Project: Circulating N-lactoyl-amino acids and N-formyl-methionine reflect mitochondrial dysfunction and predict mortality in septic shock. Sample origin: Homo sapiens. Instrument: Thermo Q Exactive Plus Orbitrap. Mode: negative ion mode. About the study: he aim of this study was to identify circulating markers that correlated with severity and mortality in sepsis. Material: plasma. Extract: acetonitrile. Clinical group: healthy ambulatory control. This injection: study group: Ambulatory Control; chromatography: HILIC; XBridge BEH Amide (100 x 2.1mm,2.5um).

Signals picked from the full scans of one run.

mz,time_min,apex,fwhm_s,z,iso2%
343.140,3.86,4.5e4,11,-,-
279.039,3.86,4.3e4,15,-,-
138.890,3.86,4.0e4,14,-,-
116.929,3.89,6.7e5,16,-,-
208.935,3.89,6.3e5,10,-,-
160.936,3.89,5.6e5,5,-,-
511.291,3.89,5.5e5,6,1,-
135.895,3.89,5.0e5,17,-,-
267.074,3.89,3.4e5,8,-,-
269.067,3.89,3.2e5,6,-,-
220.971,3.89,3.0e5,20,-,-
174.964,3.89,2.9e5,16,-,-
118.918,3.89,2.9e5,10,-,-
132.900,3.89,2.3e5,16,-,-
210.932,3.89,2.3e5,10,-,-
300.182,3.89,1.8e5,5,-,-
298.043,3.89,1.8e5,5,-,-
137.892,3.89,1.7e5,16,-,-
234.931,3.89,1.6e5,14,-,-
303.050,3.89,1.4e5,8,-,-
159.939,3.89,1.3e5,6,-,-
511.255,3.89,1.2e5,6,-,-
222.968,3.89,1.2e5,19,-,-
251.129,3.89,7.9e4,14,-,-
265.120,3.89,7.8e4,6,-,-
332.077,3.89,7.8e4,6,-,-
214.997,3.89,7.3e4,17,-,-
161.936,3.89,7.1e4,5,-,-
173.968,3.89,6.8e4,14,-,-
291.084,3.89,6.7e4,9,-,-
173.057,3.89,6.7e4,22,-,-
236.928,3.89,6.3e4,39,-,-
117.929,3.89,6.3e4,15,-,-
286.912,3.89,5.5e4,10,-,-
221.035,3.89,5.2e4,8,-,-
162.023,3.89,5.1e4,5,-,-
261.001,3.89,4.7e4,5,-,-
316.130,3.89,4.6e4,5,-,-
141.092,3.89,4.1e4,17,-,-
252.942,3.91,5.7e5,15,-,-
525.270,3.91,4.4e5,6,1,-
343.995,3.91,3.4e5,11,-,-
330.029,3.91,2.6e5,6,-,-
308.078,3.91,2.4e5,6,-,-
254.939,3.91,2.2e5,43,-,-
238.913,3.91,1.7e5,6,-,-
195.906,3.91,1.5e5,8,-,-
251.945,3.91,1.3e5,14,-,-
253.942,3.91,1.0e5,15,-,-
255.114,3.91,8.8e4,8,-,-
109.041,3.91,7.9e4,20,-,-
134.036,3.91,6.5e4,15,-,-
277.978,3.91,6.4e4,13,-,-
142.087,3.91,6.1e4,8,-,-
171.114,3.91,5.9e4,6,-,-
204.051,3.91,5.9e4,6,-,-
316.890,3.91,5.8e4,6,-,-
222.991,3.91,5.6e4,16,-,-
209.934,3.91,5.1e4,14,-,-
233.025,3.91,4.8e4,14,-,-
78.959,3.91,4.4e4,6,-,-
236.953,3.91,4.2e4,10,-,-
302.644,3.91,3.4e4,5,-,-
276.978,3.93,3.8e5,14,-,-
241.145,3.93,2.9e5,8,-,-
162.843,3.93,2.8e5,10,-,-
261.088,3.93,2.6e5,6,-,-
164.840,3.93,2.5e5,10,-,-
235.073,3.93,2.4e5,5,-,-
189.034,3.93,2.1e5,5,-,-
231.028,3.93,1.4e5,17,-,-
186.077,3.93,1.3e5,13,-,-
157.037,3.93,1.1e5,19,-,-
166.836,3.93,1.1e5,10,-,-
167.837,3.93,9.7e4,14,-,-
128.999,3.93,7.8e4,8,-,-
171.832,3.93,6.1e4,13,-,-
156.043,3.93,4.6e4,9,-,-
159.845,3.93,4.6e4,9,-,-
265.038,3.93,4.6e4,9,-,-
168.832,3.93,4.4e4,8,-,-
114.031,3.93,3.6e4,15,-,-
340.736,3.93,3.0e4,6,-,-
268.801,3.95,7.2e5,10,-,-
152.884,3.95,6.5e5,14,-,-
150.887,3.95,6.2e5,11,-,-
347.171,3.95,5.8e5,5,-,-
229.145,3.95,4.5e5,6,-,-
210.842,3.95,4.3e5,10,-,-
85.030,3.95,4.2e5,10,-,-
330.919,3.95,4.1e5,15,1,43
294.994,3.95,3.8e5,8,-,-
211.047,3.95,3.7e5,6,-,-
201.027,3.95,3.4e5,16,1,-
208.845,3.95,3.3e5,10,-,-
115.015,3.95,2.2e5,19,-,-
158.021,3.95,2.2e5,17,-,-
359.135,3.95,2.2e5,8,-,-
212.840,3.95,2.1e5,10,-,-
154.881,3.95,2.0e5,13,-,-
325.081,3.95,1.8e5,8,-,-
328.757,3.95,1.7e5,8,-,-
269.051,3.95,1.6e5,8,-,-
200.986,3.95,1.5e5,14,-,-
272.795,3.95,1.5e5,11,-,-
273.092,3.95,1.4e5,8,-,-
279.099,3.95,1.4e5,4,-,-
278.975,3.95,1.3e5,15,-,-
286.772,3.95,1.3e5,11,-,-
227.129,3.95,1.2e5,9,-,-
132.013,3.95,1.2e5,8,-,-
282.778,3.95,1.2e5,11,-,-
169.834,3.95,1.1e5,13,-,-
329.923,3.95,9.8e4,9,-,-
293.997,3.95,9.5e4,9,-,-
275.982,3.95,9.2e4,14,-,-
361.223,3.95,8.9e4,5,-,-
342.734,3.95,8.1e4,10,-,-
337.041,3.95,7.6e4,8,-,-
390.981,3.95,7.4e4,5,-,-
251.004,3.95,7.4e4,5,-,-
224.819,3.95,7.1e4,9,-,-
168.858,3.95,6.2e4,11,-,-
130.996,3.95,6.0e4,6,-,-
244.083,3.95,5.7e4,6,-,-
199.007,3.95,5.1e4,13,-,-
166.861,3.95,5.0e4,11,-,-
525.125,3.95,4.9e4,10,-,-
135.971,3.95,4.5e4,14,-,-
402.689,3.95,4.4e4,6,-,-
476.183,3.95,4.2e4,10,-,-
460.648,3.95,4.2e4,5,-,-
458.651,3.95,4.1e4,6,-,-
168.067,3.95,4.0e4,5,-,-
99.046,3.97,6.8e5,6,-,-
270.798,3.97,4.4e5,10,-,-
266.804,3.97,4.0e5,10,-,-
160.062,3.97,3.9e5,5,-,-
98.967,3.97,3.1e5,19,-,-
184.062,3.97,2.1e5,6,-,-
203.051,3.97,2.0e5,6,-,-
284.775,3.97,1.9e5,10,-,-
326.760,3.97,1.6e5,10,-,-
298.166,3.97,1.0e5,10,-,-
171.078,3.97,9.3e4,9,-,-
601.277,3.97,8.1e4,6,-,-
386.716,3.97,7.9e4,8,-,-
324.763,3.97,7.8e4,10,-,-
226.816,3.97,7.6e4,11,-,-
384.718,3.97,7.6e4,8,-,-
226.072,3.97,7.3e4,6,-,-
344.731,3.97,7.1e4,9,-,-
330.754,3.97,6.8e4,8,-,-
442.677,3.97,6.3e4,9,-,-
444.674,3.97,6.1e4,6,-,-
127.001,3.97,6.0e4,13,-,-
92.932,3.97,5.2e4,11,-,-
288.769,3.97,4.9e4,6,-,-
239.093,3.97,4.7e4,5,-,-
228.813,3.97,4.3e4,9,-,-
80.917,3.97,4.3e4,11,-,-
502.633,3.97,4.2e4,5,-,-
78.919,3.97,4.1e4,8,-,-
214.837,3.97,4.0e4,9,-,-
446.671,3.97,3.8e4,5,-,-
189.077,3.97,3.3e4,6,-,-
201.054,3.99,6.0e5,6,-,-
232.976,3.99,3.2e5,6,-,-
195.041,3.99,2.9e5,5,-,-
173.004,3.99,2.1e5,8,-,-
131.071,3.99,1.9e5,9,-,-
130.957,3.99,1.5e5,8,-,-
175.001,3.99,8.6e4,5,-,-
329.153,3.99,7.1e4,8,-,-
132.954,3.99,5.6e4,5,-,-
167.021,3.99,4.5e4,14,-,-
170.833,3.99,4.2e4,9,-,-
443.156,4.01,3.1e5,10,-,-
230.997,4.01,1.2e5,6,-,-
187.061,4.01,9.4e4,6,-,-
164.035,4.01,4.8e4,5,-,-
357.119,4.01,3.7e4,9,-,-
215.068,4.03,5.5e5,10,1,18
133.051,4.03,5.4e5,14,-,-
182.032,4.03,2.4e5,11,-,-
261.008,4.03,1.2e5,7,-,-
254.034,4.03,1.1e5,5,-,-
250.982,4.03,1.0e5,5,-,-
397.127,4.03,8.5e4,6,-,-
275.036,4.03,7.0e4,15,-,-
185.022,4.03,6.6e4,6,-,-
148.991,4.03,6.2e4,14,-,-
276.109,4.03,5.6e4,6,-,-
134.047,4.03,5.5e4,16,-,-
179.038,4.03,5.1e4,17,-,-
277.096,4.03,3.2e4,11,-,-
165.019,4.05,5.8e5,6,-,-
188.057,4.05,4.7e5,6,-,-
227.104,4.05,3.5e5,6,-,-
243.018,4.05,1.6e5,5,-,-
371.105,4.05,1.5e5,15,-,-
334.974,4.05,1.2e5,8,-,-
434.917,4.05,1.1e5,9,-,-
285.086,4.05,1.0e5,5,-,-
231.078,4.05,9.9e4,5,-,-
283.119,4.05,9.3e4,9,-,-
158.061,4.05,9.0e4,13,-,-
392.933,4.05,8.3e4,7,-,-
378.242,4.05,4.9e4,10,-,-
199.805,4.07,6.8e5,8,-,-
87.045,4.07,5.9e5,9,-,-
319.000,4.07,5.6e5,7,-,-
116.051,4.07,4.5e5,6,-,-
98.949,4.07,4.2e5,25,-,-
147.030,4.07,3.2e5,10,-,-
320.997,4.07,3.1e5,8,-,-
303.012,4.07,1.8e5,9,-,-
363.166,4.07,1.8e5,5,-,-
142.910,4.07,1.6e5,24,-,-
204.080,4.07,1.6e5,7,-,-
436.914,4.07,1.6e5,8,-,-
235.045,4.07,1.4e5,7,-,-
220.976,4.07,1.3e5,4,-,-
142.066,4.07,1.3e5,5,-,-
100.946,4.07,1.1e5,37,-,-
597.209,4.07,6.3e4,6,-,-
291.996,4.09,7.4e5,11,1,-
288.986,4.09,6.7e5,11,-,-
260.082,4.09,5.5e5,6,-,-
263.093,4.09,5.2e5,6,-,-
277.015,4.09,4.7e5,6,-,-
131.035,4.09,4.6e5,9,-,-
400.098,4.09,4.3e5,5,-,-
397.088,4.09,3.6e5,5,-,-
376.959,4.09,3.1e5,10,-,-
378.956,4.09,2.6e5,8,-,-
114.024,4.09,1.9e5,9,-,-
140.913,4.09,1.9e5,27,-,-
238.055,4.09,1.7e5,5,-,-
196.008,4.09,1.7e5,8,-,-
283.012,4.09,1.4e5,6,-,-
279.012,4.09,1.2e5,7,-,-
269.979,4.09,1.2e5,11,-,-
351.111,4.09,1.1e5,6,-,-
380.953,4.09,1.0e5,9,-,-
118.041,4.09,7.1e4,53,-,-
163.061,4.11,7.2e5,9,-,-
357.067,4.11,6.8e5,8,-,-
185.076,4.11,6.8e5,6,-,-
273.986,4.11,5.6e5,9,-,-
174.038,4.11,5.5e5,11,-,-
93.039,4.11,5.3e5,7,-,-
71.014,4.11,5.2e5,5,-,-
253.093,4.11,4.5e5,6,-,-
270.975,4.11,4.4e5,9,-,-
130.051,4.11,3.9e5,6,-,-
283.030,4.11,3.8e5,8,-,-
256.103,4.11,3.5e5,6,-,-
279.088,4.11,3.5e5,8,-,-
149.993,4.11,2.8e5,9,-,-
196.048,4.11,2.4e5,6,-,-
287.990,4.11,2.2e5,11,-,-
128.011,4.11,1.7e5,8,-,-
117.034,4.11,1.3e5,11,-,-
151.990,4.11,1.3e5,9,-,-
272.989,4.11,1.2e5,11,-,-
126.017,4.11,1.1e5,58,-,-
286.022,4.11,1.1e5,8,-,-
367.105,4.11,1.0e5,7,-,-
305.009,4.11,9.6e4,9,-,-
282.034,4.11,8.5e4,9,-,-
125.001,4.11,8.5e4,7,-,-
262.986,4.11,8.1e4,11,-,-
106.041,4.11,8.1e4,22,-,-
190.895,4.11,7.8e4,15,-,-
84.009,4.11,7.8e4,39,-,-
452.888,4.11,6.0e4,6,-,-
207.058,4.13,7.7e5,7,-,-
360.077,4.13,6.8e5,8,-,-
221.012,4.13,5.9e5,6,-,-
118.031,4.13,5.9e5,11,-,-
115.020,4.13,5.6e5,11,-,-
227.033,4.13,5.4e5,6,-,-
74.024,4.13,4.2e5,7,-,-
176.002,4.13,2.8e5,7,-,-
195.066,4.13,2.6e5,7,-,-
146.983,4.13,2.2e5,11,-,-
276.077,4.13,2.1e5,9,-,-
291.000,4.13,1.7e5,11,-,-
296.043,4.13,1.6e5,7,-,-
359.081,4.13,1.6e5,7,-,-
174.077,4.13,1.1e5,11,-,-
247.063,4.13,9.6e4,12,-,-
89.021,4.15,5.2e5,7,-,-
171.027,4.15,4.1e5,12,-,-
117.056,4.15,3.3e5,7,-,-
337.057,4.15,3.1e5,5,-,-
356.070,4.15,1.6e5,8,-,-
165.069,4.15,1.3e5,8,-,-
160.040,4.15,1.2e5,8,-,-
143.071,4.15,1.2e5,47,-,-
146.061,4.15,1.1e5,8,-,-
148.980,4.15,1.1e5,7,-,-
203.071,4.17,7.2e5,7,-,-
200.061,4.17,6.8e5,8,-,-
202.068,4.17,4.9e5,7,-,-
205.078,4.17,4.7e5,7,-,-
506.183,4.17,2.0e5,5,-,-
222.030,4.17,9.6e4,9,-,-
217.080,4.17,9.3e4,6,-,-
190.140,4.17,8.4e4,7,-,-
224.068,4.17,7.7e4,8,-,-
144.045,4.19,1.3e5,32,-,-
235.040,4.19,1.1e5,5,-,-
152.035,4.19,1.1e5,5,-,-
250.073,4.19,8.2e4,14,-,-
92.975,4.19,6.6e4,47,-,-
132.027,4.19,5.0e4,6,-,-
378.242,4.19,4.0e4,16,-,-
214.997,4.19,3.5e4,26,-,-
201.802,4.21,2.9e5,11,-,-
347.171,4.21,1.8e5,6,-,-
201.124,4.21,1.1e5,5,-,-
126.905,4.21,7.3e4,32,-,-
331.033,4.21,6.6e4,5,-,-
171.078,4.21,6.4e4,6,-,-
169.929,4.21,6.3e4,17,-,-
134.047,4.21,6.0e4,50,-,-
153.869,4.21,3.8e4,17,-,-
185.082,4.21,3.0e4,45,-,-
119.947,4.23,4.9e5,23,-,-
270.798,4.23,3.1e5,12,-,-
221.006,4.23,2.7e5,7,-,-
167.932,4.23,2.0e5,11,-,-
345.155,4.23,2.0e5,6,-,-
121.944,4.23,1.7e5,23,-,-
287.058,4.23,1.2e5,5,-,-
290.068,4.23,1.2e5,5,-,-
326.759,4.23,1.1e5,8,-,-
286.772,4.23,1.1e5,8,-,-
127.040,4.23,1.1e5,6,-,-
359.125,4.23,1.1e5,5,-,-
231.135,4.23,1.0e5,6,-,-
329.923,4.23,8.4e4,5,-,-
328.757,4.23,8.2e4,11,-,-
384.718,4.23,8.1e4,6,-,-
181.000,4.23,7.9e4,7,-,-
324.763,4.23,7.3e4,8,-,-
371.104,4.23,7.0e4,8,-,-
334.043,4.23,6.7e4,6,-,-
209.934,4.23,6.6e4,7,-,-
198.954,4.23,5.3e4,8,-,-
141.092,4.23,5.1e4,17,-,-
177.016,4.23,4.9e4,8,-,-
275.036,4.23,4.2e4,7,-,-
344.730,4.23,3.8e4,7,-,-
224.819,4.23,3.8e4,8,-,-
518.606,4.23,3.2e4,5,-,-
208.935,4.25,7.5e5,7,-,-
116.072,4.25,6.5e5,6,-,-
268.801,4.25,4.8e5,13,-,-
212.090,4.25,3.9e5,7,-,-
210.932,4.25,3.7e5,6,-,-
131.084,4.25,3.3e5,6,-,-
158.082,4.25,3.2e5,8,-,-
190.072,4.25,3.1e5,6,-,-
266.804,4.25,2.9e5,11,-,-
330.919,4.25,2.4e5,6,1,46
159.077,4.25,2.4e5,6,-,-
186.077,4.25,2.2e5,6,-,-
173.057,4.25,2.2e5,5,-,-
223.098,4.25,2.2e5,6,-,-
146.966,4.25,2.0e5,10,-,-
185.022,4.25,1.4e5,7,-,-
250.982,4.25,1.3e5,7,-,-
312.908,4.25,1.3e5,6,-,-
115.921,4.25,1.1e5,15,-,-
195.906,4.25,1.1e5,6,-,-
258.921,4.25,7.4e4,4,-,-
282.778,4.25,7.0e4,9,-,-
200.986,4.25,6.4e4,7,-,-
314.906,4.25,6.1e4,16,-,-
386.715,4.25,5.5e4,6,-,-
222.992,4.25,5.5e4,5,-,-
97.030,4.25,5.4e4,7,-,-
229.048,4.25,5.4e4,6,-,-
222.968,4.25,5.3e4,11,-,-
342.733,4.25,5.0e4,7,-,-
226.816,4.25,4.9e4,7,-,-
228.064,4.25,4.5e4,6,-,-
173.004,4.25,4.4e4,18,-,-
330.754,4.25,4.1e4,7,-,-
179.108,4.25,4.0e4,6,-,-
168.858,4.25,3.9e4,8,-,-
214.884,4.25,3.8e4,18,-,-
212.887,4.25,3.6e4,20,-,-
233.078,4.27,1.8e5,6,-,-
143.046,4.27,1.3e5,7,-,-
170.080,4.27,1.2e5,5,-,-
257.819,4.27,1.1e5,10,-,-
